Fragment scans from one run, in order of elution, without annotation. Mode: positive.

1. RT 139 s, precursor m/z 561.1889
136.062=13
158.122=13
188.071=12
217.135=15
219.070=12
250.072=29
268.078=20
284.095=12
302.100=13
314.141=12
340.098=87
341.095=13
343.034=16
357.232=11
359.154=11
369.136=12
384.083=11
460.134=12
471.152=18
490.174=15
493.865=13
561.189=100

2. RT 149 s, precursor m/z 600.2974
129.102=89
187.130=27
195.115=28
215.105=26
223.107=21
228.049=24
240.133=60
241.141=22
244.130=42
246.084=25
262.105=47
293.201=21
311.206=52
321.192=33
322.191=29
339.202=75
344.145=24
471.242=27
484.212=25
555.278=25
583.289=22
600.299=100

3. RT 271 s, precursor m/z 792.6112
198.133=8
213.164=11
217.135=13
229.200=15
234.182=12
304.193=10
326.267=9
344.246=17
369.296=12
423.194=9
453.335=12
467.257=9
473.364=10
474.366=10
515.382=9
534.306=10
542.920=8
544.324=8
629.554=9
674.446=10
687.872=10
792.611=100

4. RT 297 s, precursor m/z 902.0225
144.822=12
164.922=16
203.035=15
245.112=26
246.117=12
342.179=16
344.182=14
376.228=12
454.272=13
455.251=13
466.170=12
473.273=100
474.280=54
492.318=18
573.342=18
663.352=13
854.928=12
898.479=12
898.982=19
899.449=20
900.001=17
900.377=12

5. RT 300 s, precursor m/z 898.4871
189.120=14
226.154=16
230.152=14
245.119=23
246.127=14
331.161=15
391.725=15
429.228=14
453.246=14
473.270=100
473.360=23
474.280=35
572.207=16
572.344=26
584.435=14
662.858=14
665.866=14
792.149=18
834.472=14
862.188=15
876.260=24
898.496=19

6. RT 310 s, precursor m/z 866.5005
211.108=8
245.114=11
290.128=9
342.181=11
343.211=8
344.178=12
381.268=9
463.712=9
468.312=8
473.276=100
474.275=23
475.283=9
495.249=11
537.384=9
572.346=19
575.288=8
583.294=8
587.819=8
594.321=13
698.623=8
764.438=11
801.375=8

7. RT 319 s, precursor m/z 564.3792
117.999=45
120.079=42
135.113=43
170.115=47
184.156=41
226.158=41
230.113=56
247.172=41
264.011=51
269.126=43
291.121=43
331.918=73
343.981=57
359.007=41
363.163=43
375.217=44
416.150=45
435.930=43
483.936=43
486.076=48
549.185=54
564.382=100

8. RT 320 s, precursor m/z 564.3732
116.070=67
120.088=100
185.096=71
196.066=98
206.058=66
212.106=73
227.146=84
246.126=61
270.151=79
284.937=91
288.876=63
298.936=61
299.975=73
337.078=70
379.043=70
380.162=79
402.186=78
422.084=82
449.988=88
464.003=71
483.044=62
552.643=96

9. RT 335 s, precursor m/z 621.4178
129.070=14
137.094=12
147.083=15
272.975=13
279.005=14
307.940=14
339.102=12
342.891=17
359.109=12
366.406=14
380.961=12
399.066=13
412.161=11
415.939=12
448.871=15
451.178=14
454.388=12
484.185=13
490.967=13
531.043=13
573.135=14
621.418=100

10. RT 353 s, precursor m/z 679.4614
101.060=9
131.005=12
151.010=9
162.050=9
185.090=9
297.103=9
315.202=8
375.201=8
385.127=8
454.023=8
465.468=11
476.304=11
480.953=8
522.247=9
541.025=8
543.799=8
561.745=8
568.996=8
575.058=10
606.026=9
662.300=10
679.461=100

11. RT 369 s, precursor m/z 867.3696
185.109=4
208.965=4
265.146=4
299.091=4
302.079=4
321.980=3
387.292=5
400.091=4
416.677=3
437.199=12
438.241=5
449.250=4
450.169=4
453.168=100
454.171=37
455.168=10
456.157=5
473.267=3
519.163=4
533.013=4
547.332=5
588.845=4

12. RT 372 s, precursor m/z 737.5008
127.037=11
173.133=11
175.132=14
187.146=15
224.943=12
228.983=13
240.138=11
313.286=14
327.133=16
353.208=15
360.172=12
376.188=12
395.061=11
420.170=13
437.196=47
467.177=16
541.729=12
603.924=15
609.938=11
631.971=12
668.074=11
737.501=100

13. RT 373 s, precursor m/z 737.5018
82.979=10
129.104=12
130.999=10
151.009=11
175.137=13
234.010=10
234.984=11
255.187=11
384.687=9
387.186=10
403.230=10
435.490=11
435.764=10
437.196=44
438.198=20
444.199=10
484.998=10
560.013=12
580.798=11
635.464=9
669.611=9
737.500=100

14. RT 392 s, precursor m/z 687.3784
164.928=4
169.027=3
219.850=4
239.002=3
244.054=5
323.183=4
335.155=22
337.004=4
353.163=12
353.212=5
354.164=4
376.169=4
389.662=6
408.130=4
409.189=100
410.195=21
411.187=9
412.185=3
535.226=4
595.335=6
596.347=4
599.331=4

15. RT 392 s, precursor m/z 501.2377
127.966=12
149.018=10
209.131=11
221.182=13
227.191=11
304.149=12
317.144=53
328.112=11
335.153=100
335.273=10
337.162=10
337.326=10
340.238=10
353.162=69
353.231=10
354.164=24
369.685=10
372.112=11
374.013=12
409.190=63
410.191=24
411.187=13

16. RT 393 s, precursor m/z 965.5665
155.942=10
214.833=9
289.018=9
315.340=10
323.147=11
338.089=11
378.710=10
409.188=100
410.187=33
411.200=14
412.189=8
470.357=15
476.252=9
510.256=9
536.002=9
591.516=8
595.321=15
596.369=11
652.190=11
687.369=10
687.940=8
688.390=8

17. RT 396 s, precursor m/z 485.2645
116.021=5
120.966=8
129.100=5
164.008=6
176.992=5
194.999=5
210.975=5
285.255=6
304.138=6
325.274=18
326.269=6
352.991=5
358.205=5
371.759=5
379.701=5
397.142=5
404.724=6
427.224=13
428.219=6
445.232=100
446.233=19
461.197=11

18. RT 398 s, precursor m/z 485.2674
124.110=8
131.002=7
136.083=7
146.002=7
151.004=8
164.010=8
205.129=8
209.125=7
289.085=9
302.023=7
315.153=8
325.273=12
364.975=9
394.042=8
423.694=7
427.224=22
427.284=8
428.236=7
437.188=11
445.231=100
446.234=12
446.271=8

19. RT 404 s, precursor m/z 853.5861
99.091=10
114.104=12
116.991=10
129.102=16
135.005=13
141.086=9
151.009=9
211.022=11
233.172=8
241.017=9
258.114=9
296.286=9
344.114=9
364.270=9
368.139=9
428.438=9
443.316=10
449.200=8
721.443=10
758.936=11
778.208=11
853.589=100

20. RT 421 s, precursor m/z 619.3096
144.811=20
177.071=14
177.110=16
186.130=16
217.053=18
292.064=17
292.119=15
327.292=20
365.131=17
372.170=16
413.280=14
416.138=16
451.689=15
465.250=14
499.360=33
500.358=14
511.035=17
559.247=17
570.753=14
613.453=15
614.151=16
619.306=100

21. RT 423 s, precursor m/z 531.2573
92.057=15
120.101=14
142.937=20
173.078=14
251.230=12
261.105=10
271.132=11
284.068=12
288.154=9
339.146=10
357.236=11
359.162=10
359.961=13
379.279=12
420.195=14
437.193=17
437.259=11
448.126=10
451.372=11
459.253=10
487.221=10
531.253=100

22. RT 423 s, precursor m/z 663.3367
84.042=15
112.028=15
119.909=13
129.104=12
173.102=13
212.091=12
219.146=14
241.078=12
272.164=15
435.138=11
443.245=13
452.018=16
489.351=15
523.470=33
561.105=13
562.406=13
625.168=13
626.113=11
639.213=19
643.215=15
661.453=50
663.337=100

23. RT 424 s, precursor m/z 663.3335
110.107=6
121.088=6
131.002=8
133.085=6
276.169=6
312.955=7
331.205=7
334.182=6
343.192=7
345.176=6
357.216=6
467.219=9
478.967=9
481.938=6
497.737=7
508.012=6
572.938=8
575.272=6
594.042=9
604.299=8
661.456=15
663.334=100

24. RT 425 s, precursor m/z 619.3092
113.059=4
130.089=3
240.101=3
335.946=4
349.069=3
352.024=3
378.091=5
415.072=3
420.288=3
421.250=3
441.117=3
468.247=3
469.224=3
476.946=3
496.155=4
499.357=4
501.372=3
517.248=3
530.722=3
531.253=3
580.946=4
619.311=100

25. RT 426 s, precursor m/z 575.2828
111.117=12
131.002=10
133.083=11
142.934=11
149.012=11
158.021=15
176.083=11
182.089=10
323.815=12
327.291=10
348.208=11
351.208=10
404.252=13
425.226=10
445.000=10
452.254=11
456.349=10
495.323=15
518.732=12
519.321=10
573.381=10
575.282=100

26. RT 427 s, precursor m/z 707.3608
120.077=5
123.117=6
133.988=5
184.077=6
240.230=6
267.120=5
321.131=6
366.135=5
452.284=5
463.899=7
480.299=6
495.235=5
526.987=6
528.645=6
542.233=5
563.504=18
564.509=13
565.508=8
570.743=5
606.422=11
635.839=7
707.361=100

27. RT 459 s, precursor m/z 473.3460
123.117=12
125.935=10
126.030=11
134.163=8
137.094=8
140.070=9
147.051=11
184.061=13
203.067=11
240.076=9
254.984=9
255.234=12
256.128=10
273.132=9
284.977=11
303.109=9
341.104=10
343.244=8
357.243=12
449.212=9
471.254=9
473.344=100

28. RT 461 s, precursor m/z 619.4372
81.072=14
115.036=13
117.077=13
164.930=12
229.920=10
257.896=12
260.203=9
262.900=10
263.052=10
273.106=10
306.169=11
321.245=11
331.132=13
338.948=10
356.075=14
424.967=11
471.276=9
477.984=11
489.241=9
526.964=9
617.430=11
619.441=100

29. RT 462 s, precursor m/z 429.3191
79.078=6
86.097=8
94.069=9
123.082=6
130.084=8
132.103=6
133.069=6
164.081=7
184.949=7
232.831=8
252.112=6
287.277=7
302.165=8
324.320=6
324.381=7
325.320=6
325.352=8
369.230=8
373.221=10
398.057=6
427.205=6
429.317=100

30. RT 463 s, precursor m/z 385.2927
84.082=5
85.102=3
127.093=5
171.083=5
181.031=6
182.081=5
213.106=4
237.940=5
238.926=5
245.223=3
286.186=4
299.755=5
307.176=5
309.008=4
324.327=7
324.363=6
325.343=4
326.332=4
339.842=4
341.200=3
354.158=4
385.293=100

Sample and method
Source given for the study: Homo sapiens
Instrument: maXis
Preparation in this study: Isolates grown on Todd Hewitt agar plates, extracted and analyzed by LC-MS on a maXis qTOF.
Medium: Todd Hewitt agar
Material: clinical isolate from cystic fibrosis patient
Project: CF Strains Todd Hewitt Agar
